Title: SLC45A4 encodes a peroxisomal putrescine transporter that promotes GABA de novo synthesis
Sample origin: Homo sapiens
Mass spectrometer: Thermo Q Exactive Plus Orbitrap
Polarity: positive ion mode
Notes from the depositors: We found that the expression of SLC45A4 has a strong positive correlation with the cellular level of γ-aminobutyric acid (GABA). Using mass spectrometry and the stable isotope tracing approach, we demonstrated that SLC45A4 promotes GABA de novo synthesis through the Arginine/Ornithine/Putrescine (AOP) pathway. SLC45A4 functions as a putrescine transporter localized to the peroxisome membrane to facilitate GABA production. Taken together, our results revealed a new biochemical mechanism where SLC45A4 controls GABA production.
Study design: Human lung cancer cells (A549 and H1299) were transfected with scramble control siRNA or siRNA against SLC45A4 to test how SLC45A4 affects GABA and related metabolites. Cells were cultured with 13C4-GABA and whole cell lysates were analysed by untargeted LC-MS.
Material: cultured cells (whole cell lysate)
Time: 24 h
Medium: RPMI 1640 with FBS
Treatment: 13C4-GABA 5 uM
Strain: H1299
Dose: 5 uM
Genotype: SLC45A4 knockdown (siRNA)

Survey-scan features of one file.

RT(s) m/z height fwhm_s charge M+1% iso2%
76 336.310 5.1e4 3 - - -
76 445.119 5.0e4 5 - - -
76 463.327 6.8e4 4 - - -
76 773.492 5.1e4 6 - - -
76 122.547 4.9e4 2 - - -
76 569.276 4.9e4 2 - - -
76 325.158 3.9e4 2 - - -
76 424.362 4.4e4 2 - - -
76 158.117 3.9e4 4 - - -
77 250.177 1.1e5 15 - - -
77 291.252 5.0e4 2 - - -
77 404.206 8.5e4 5 - - -
77 445.233 7.2e4 4 - - -
77 560.500 6.6e4 4 - - -
77 332.119 4.7e4 3 - - -
77 464.144 6.1e4 9 - - -
77 225.148 4.9e4 4 - - -
77 512.415 4.6e4 2 - - -
78 884.613 1.5e5 6 - - -
78 857.585 6.0e4 4 - - -
78 369.351 9.1e4 10 - - -
78 855.569 6.8e4 3 - - -
78 356.978 6.3e4 2 - - -
78 318.191 4.5e4 4 - - -
79 886.629 2.5e5 6 1 65 -
79 860.613 2.3e5 5 1 57 -
79 856.581 1.5e5 6 - - -
79 361.365 1.4e5 5 - - -
79 774.540 7.7e4 4 - - -
79 829.553 6.4e4 5 - - -
79 910.629 5.4e4 2 - - -
79 792.587 2.3e5 6 1 51 -
79 700.571 2.1e5 4 1 44 -
79 892.677 1.3e5 5 1 56 -
79 423.769 1.2e5 6 2 49 -
79 410.761 1.2e5 5 - - -
79 820.582 1.2e5 4 1 58 -
79 885.616 8.2e4 5 - - -
79 912.645 8.0e4 5 - - -
79 776.554 7.3e4 3 - - -
79 748.525 2.3e5 5 1 58 -
79 770.602 2.0e5 6 1 44 -
79 822.634 1.4e5 6 1 50 -
79 232.169 1.3e5 6 - - -
79 424.777 8.0e4 10 - - -
79 850.629 6.5e4 3 - - -
79 196.004 4.8e4 3 - - -
79 858.596 2.0e5 6 1 64 -
79 796.618 1.9e5 6 1 58 -
79 764.520 1.7e5 4 1 55 -
79 822.597 1.6e5 6 1 61 -
79 890.662 1.4e5 6 - - -
79 772.618 1.4e5 5 1 69 -
79 824.650 1.4e5 5 - - -
79 828.549 1.2e5 5 - - -
79 764.594 1.1e5 5 - - -
79 914.659 1.0e5 6 1 76 -
79 776.608 9.4e4 5 - - -
79 796.074 6.9e4 4 - - -
79 791.619 6.8e4 2 - - -
80 792.551 2.8e5 5 - - -
80 766.570 2.8e5 5 1 48 -
80 705.525 2.5e5 5 - - -
80 805.554 2.5e5 6 - - -
80 790.536 2.1e5 5 - - -
80 798.597 2.0e5 5 - - -
80 795.607 2.0e5 6 - - -
80 742.572 1.3e5 5 - - -
80 722.555 1.2e5 6 - - -
80 778.536 1.2e5 5 1 51 -
80 854.567 1.1e5 5 - - -
80 798.534 1.1e5 6 - - -
80 752.519 1.1e5 5 - - -
80 738.505 8.9e4 4 - - -
80 820.619 7.5e4 5 - - -
80 790.571 7.1e4 4 - - -
80 826.593 6.5e4 2 - - -
80 842.571 5.5e4 5 - - -
80 866.660 1.9e5 6 1 47 -
80 716.557 1.5e5 5 1 49 -
80 411.769 1.3e5 5 - - -
80 778.573 1.0e5 6 - - -
80 738.540 5.4e4 4 - - -
80 891.665 6.8e4 5 - - -
81 844.651 1.7e5 6 - - -
81 399.262 1.2e5 5 - - -
81 726.536 1.1e5 4 - - -
81 791.538 1.1e5 5 - - -
81 690.507 9.9e4 3 - - -
81 824.613 9.2e4 4 - - -
81 702.541 7.4e4 2 - - -
81 776.577 6.9e4 2 - - -
81 818.567 6.5e4 3 - - -
81 799.541 6.4e4 5 - - -
81 785.081 6.1e4 3 - - -
81 740.555 5.2e4 2 - - -
81 771.570 2.1e5 5 - - -
81 741.525 2.1e5 4 - - -
81 840.640 1.4e5 5 - - -
81 385.753 1.4e5 9 2 52 -
81 793.555 1.4e5 5 - - -
81 858.550 1.2e5 8 1 58 -
81 690.540 1.1e5 4 1 52 -
81 242.284 8.2e4 4 - - -
81 240.015 7.0e4 7 - - -
81 211.096 5.4e4 2 - - -
81 284.331 5.2e4 3 - - -
81 728.519 2.5e5 5 1 41 -
81 720.588 2.1e5 5 1 48 -
81 692.556 1.2e5 5 - - -
81 692.523 1.2e5 4 - - -
81 799.601 1.1e5 5 - - -
81 314.341 9.3e4 4 - - -
81 420.281 7.9e4 6 - - -
81 864.567 7.0e4 5 - - -
82 412.777 2.5e5 10 2 59 -
82 313.333 7.0e4 3 - - -
82 412.271 7.0e4 3 - - -
82 429.780 6.7e4 10 - - -
82 625.660 6.7e4 4 - - -
82 842.635 6.1e4 5 - - -
82 398.761 2.1e5 8 - - -
82 845.655 1.0e5 6 - - -
82 217.106 1.0e5 5 - - -
82 358.367 1.0e5 4 - - -
82 772.073 7.0e4 4 - - -
82 783.067 5.8e4 3 - - -
82 256.299 1.5e5 3 - - -
82 263.031 1.5e5 23 - - -
83 328.352 2.6e5 5 - - -
83 265.955 5.9e4 9 - - -
83 701.557 1.3e5 4 - - -
83 342.354 7.2e4 3 - - -
83 689.558 6.7e4 3 - - -
83 356.978 6.3e4 4 - - -
83 713.712 5.9e4 2 - - -
83 288.030 5.3e4 5 - - -
83 905.591 4.8e4 4 - - -
83 86.061 4.2e4 4 - - -
84 725.556 1.2e5 5 1 49 -
84 304.284 7.8e4 4 - - -
84 650.438 5.9e4 3 - - -
84 522.355 9.9e4 5 - - -
84 142.123 4.7e4 3 - - -
84 400.271 2.1e5 9 - - -
84 496.339 2.1e5 5 1 26 -
84 904.588 1.1e5 5 - - -
84 345.987 5.7e4 6 - - -
84 702.561 5.0e4 3 - - -
84 331.208 4.9e4 4 - - -
85 104.107 1.3e5 24 - - -
85 524.370 1.0e5 5 - - -
85 391.777 9.7e4 4 - - -
85 245.971 7.3e4 41 - - -
85 309.227 7.1e4 6 - - -
85 470.775 6.3e4 6 - - -
85 211.012 6.2e4 26 - - -
85 302.305 5.1e4 3 - - -
85 409.311 4.8e4 4 - - -
85 202.969 4.4e4 3 - - -
85 166.048 9.3e4 4 - - -
85 675.542 8.7e4 6 - - -
85 241.973 7.2e4 12 - - -
85 524.334 4.2e4 3 - - -
85 478.763 9.7e4 13 - - -
85 244.263 4.3e4 2 - - -
86 491.771 5.0e4 5 - - -
86 207.078 2.1e5 28 - - -
86 362.982 8.6e4 19 - - -
86 223.052 7.8e4 23 - - -
86 284.206 6.9e4 9 - - -
86 296.957 6.7e4 26 - - -
86 230.247 5.6e4 4 - - -
86 224.051 5.2e4 22 - - -
86 174.149 5.2e4 5 - - -
86 187.999 4.2e4 2 - - -
86 240.180 2.6e5 14 - - -
86 366.013 1.4e5 12 - - -
86 315.963 8.1e4 27 - - -
86 123.040 6.2e4 23 - - -
86 414.269 6.1e4 3 - - -
86 330.008 4.9e4 3 - - -
86 117.091 4.2e4 3 - - -
87 502.973 1.8e5 10 - - -
87 486.995 1.0e5 9 - - -
87 207.989 6.6e4 8 - - -
87 166.998 5.0e4 8 - - -
87 141.998 1.5e5 15 - - -
87 184.971 1.0e5 13 - - -
87 578.959 1.0e5 10 - - -
87 237.944 7.4e4 19 - - -
87 140.999 7.2e4 17 - - -
87 159.970 7.1e4 30 - - -
87 231.254 5.7e4 8 - - -
87 207.028 2.5e5 16 - - -
87 181.981 1.9e5 14 - - -
87 184.024 9.0e4 23 - - -
87 257.192 8.9e4 13 - - -
87 356.990 7.7e4 32 - - -
87 326.021 7.4e4 20 - - -
87 228.971 5.9e4 24 - - -
87 327.032 5.8e4 19 - - -
87 350.018 5.7e4 13 - - -
87 413.969 5.1e4 10 - - -
87 300.201 5.0e4 12 - - -
87 414.953 1.8e5 14 - - -
87 343.010 1.5e5 20 - - -
87 157.083 1.3e5 9 - - -
87 389.015 1.1e5 11 - - -
87 266.974 9.1e4 11 - - -
87 456.983 7.6e4 15 - - -
87 125.028 7.1e4 14 - - -
87 281.951 6.4e4 12 - - -
87 170.117 5.2e4 6 - - -
87 112.112 5.2e4 9 - - -
87 354.941 4.8e4 2 - - -
87 523.971 4.7e4 2 - - -
87 245.135 4.4e4 2 - - -
88 348.038 2.3e5 14 - - -
88 183.011 1.0e5 14 - - -
88 301.140 6.5e4 15 - - -
88 522.005 6.2e4 15 - - -
88 181.105 6.2e4 24 - - -
88 223.002 4.8e4 9 - - -
88 323.002 1.4e5 11 - - -
88 441.004 1.3e5 18 - - -
88 421.973 9.8e4 12 - - -
88 342.960 9.3e4 11 - - -
88 159.015 9.2e4 24 - - -
88 89.108 8.7e4 36 - - -
88 537.983 8.0e4 8 - - -
88 196.952 7.6e4 16 - - -
88 318.504 7.2e4 12 - - -
88 342.000 4.7e4 12 - - -
88 325.019 2.6e5 24 - - -
88 225.997 2.3e5 18 - - -
88 183.032 2.2e5 24 - - -
88 316.001 1.9e5 24 - - -
88 405.994 1.2e5 11 - - -
88 92.071 1.0e5 14 - - -
88 441.999 8.4e4 14 - - -
88 274.975 7.6e4 17 - - -
88 350.035 7.6e4 13 - - -
88 357.988 7.4e4 22 - - -
88 290.002 7.1e4 9 - - -
88 142.006 7.0e4 22 - - -
88 481.028 6.8e4 18 - - -
88 596.903 5.8e4 10 - - -
89 146.165 2.0e5 12 - - -
89 224.009 9.8e4 16 - - -
89 186.024 9.3e4 26 - - -
89 80.989 8.6e4 19 - - -
89 344.227 4.5e4 5 - - -
89 330.008 4.5e4 2 - - -
89 215.977 4.5e4 3 - - -
89 339.970 1.7e5 14 - - -
89 465.001 1.6e5 13 - - -
89 380.997 1.3e5 14 - - -
89 261.130 9.3e4 10 - - -
89 482.976 6.9e4 10 - - -
89 383.986 6.5e4 15 - - -
89 202.180 5.7e4 26 - - -
89 390.016 5.0e4 3 - - -
89 310.061 4.8e4 4 - - -
89 122.015 4.3e4 3 - - -
89 161.111 4.0e4 2 - - -
89 167.055 2.8e5 23 - - -
89 562.981 1.2e5 10 - - -
89 185.059 9.0e4 28 - - -
89 406.989 7.1e4 10 - - -
89 556.962 7.0e4 13 - - -
89 284.046 7.0e4 16 - - -
89 500.023 6.1e4 10 - - -
89 341.022 5.1e4 3 - - -
89 574.921 5.0e4 5 - - -
89 356.977 4.3e4 2 - - -
90 424.024 1.7e5 18 - - -
90 265.051 1.2e5 24 - - -
90 166.048 1.1e5 5 - - -
90 349.040 7.9e4 13 - - -
90 265.177 7.8e4 19 - - -
90 202.000 6.2e4 36 - - -
90 180.951 6.2e4 30 - - -
90 198.055 3.5e4 6 - - -
90 168.052 2.4e5 26 - - -
90 247.166 2.3e5 25 - - -
90 240.986 1.7e5 17 - - -
90 266.035 1.1e5 15 - - -
90 299.986 9.8e4 15 - - -
90 224.000 8.1e4 11 - - -
90 143.036 6.9e4 21 - - -
90 204.226 6.3e4 7 - - -
90 301.983 1.7e5 18 - - -
90 97.992 1.7e5 23 - - -
90 202.019 1.1e5 19 - - -
90 299.039 1.1e5 12 - - -
90 344.014 9.3e4 16 - - -
90 378.959 8.8e4 14 - - -
90 129.052 8.0e4 13 - - -
90 127.087 6.9e4 38 - - -
90 201.020 6.6e4 12 - - -
90 516.000 6.3e4 13 - - -
90 438.968 5.0e4 18 - - -
91 458.996 9.4e4 15 - - -
91 283.026 9.2e4 20 - - -
91 242.046 9.0e4 20 - - -
91 344.031 8.4e4 14 - - -
91 201.002 7.3e4 31 - - -
91 82.998 6.6e4 23 - - -
91 184.061 6.5e4 23 - - -
91 141.051 6.4e4 14 - - -
91 299.995 5.1e4 10 - - -
91 113.071 4.3e4 4 - - -
91 308.063 2.4e5 19 - - -
91 309.059 2.2e5 17 - - -
91 322.005 1.7e5 23 - - -
91 398.988 1.5e5 12 - - -
91 398.975 1.4e5 18 - - -
91 383.011 1.0e5 12 - - -
91 116.986 9.7e4 13 - - -
91 243.045 8.8e4 15 - - -
91 282.025 7.8e4 9 - - -
91 225.021 7.4e4 10 - - -
91 558.943 5.9e4 12 - - -
91 206.146 4.9e4 5 - - -
91 397.966 4.9e4 3 - - -
91 126.022 2.1e5 24 - - -
91 112.979 1.8e5 22 - - -
91 258.013 8.9e4 15 - - -
91 332.990 8.1e4 19 - - -
91 342.975 7.3e4 29 - - -
91 425.026 6.7e4 17 - - -
91 580.925 6.6e4 10 - - -
91 382.014 5.8e4 22 - - -
91 466.999 5.2e4 7 - - -
91 382.997 5.0e4 7 - - -
91 85.077 4.4e4 7 - - -
91 167.964 4.1e4 2 - - -
91 215.223 3.8e4 16 - - -
91 267.048 3.6e4 6 - - -
92 316.985 2.0e5 13 - - -
92 100.087 1.1e5 16 - - -
92 219.037 9.7e4 17 - - -
92 89.079 7.2e4 32 - - -
92 72.081 5.6e4 40 - - -
92 302.021 4.8e4 6 - - -
92 156.102 3.5e4 3 - - -
92 280.979 1.2e5 17 - - -
92 309.041 1.0e5 20 - - -
92 301.007 9.1e4 13 - - -
92 283.062 6.5e4 14 - - -
92 306.028 6.4e4 15 - - -
92 426.022 6.0e4 15 - - -
92 441.981 6.0e4 19 - - -
92 523.971 4.8e4 6 - - -
92 247.967 3.6e4 6 - - -
92 245.042 2.8e5 21 - - -
92 300.023 2.3e5 21 - - -
92 240.002 1.9e5 24 - - -
92 176.996 1.7e5 20 - - -
92 132.102 7.1e4 41 - - -
92 237.028 6.9e4 12 - - -
92 112.087 6.8e4 19 - - -
92 186.049 6.2e4 16 - - -
92 115.087 6.0e4 29 - - -
92 257.967 4.7e4 6 - - -
93 125.025 2.0e5 21 - - -
93 359.991 1.1e5 13 - - -
93 195.044 8.7e4 28 - - -
93 572.941 6.3e4 10 - - -
93 182.077 6.0e4 26 - - -
93 384.011 5.4e4 6 - - -
93 317.012 4.7e4 7 - - -
93 268.033 3.8e4 4 - - -
93 474.974 8.6e4 13 - - -
93 246.064 3.8e4 10 - - -
93 341.022 3.7e4 2 - - -
93 152.948 2.1e5 19 - - -
93 457.959 1.1e5 22 - - -
93 154.946 1.1e5 17 - - -
93 481.980 8.9e4 13 - - -
93 283.993 8.6e4 19 - - -
93 326.056 8.6e4 11 - - -
93 203.040 4.7e4 5 - - -
93 362.005 4.1e4 3 - - -
93 158.096 3.7e4 2 - - -
94 244.066 2.2e5 12 - - -
94 101.071 1.0e5 31 - - -
94 178.123 7.5e4 24 - - -
94 177.007 2.1e5 15 - - -
94 146.117 1.7e5 31 - - -
94 204.053 1.0e5 16 - - -
94 144.032 7.7e4 15 - - -
94 162.005 4.3e4 6 - - -
94 84.045 4.1e4 2 - - -
94 201.072 4.1e4 6 - - -
94 158.972 9.9e4 33 - - -
94 74.061 8.0e4 41 - - -
94 95.077 5.3e4 34 - - -
94 466.002 5.0e4 14 - - -
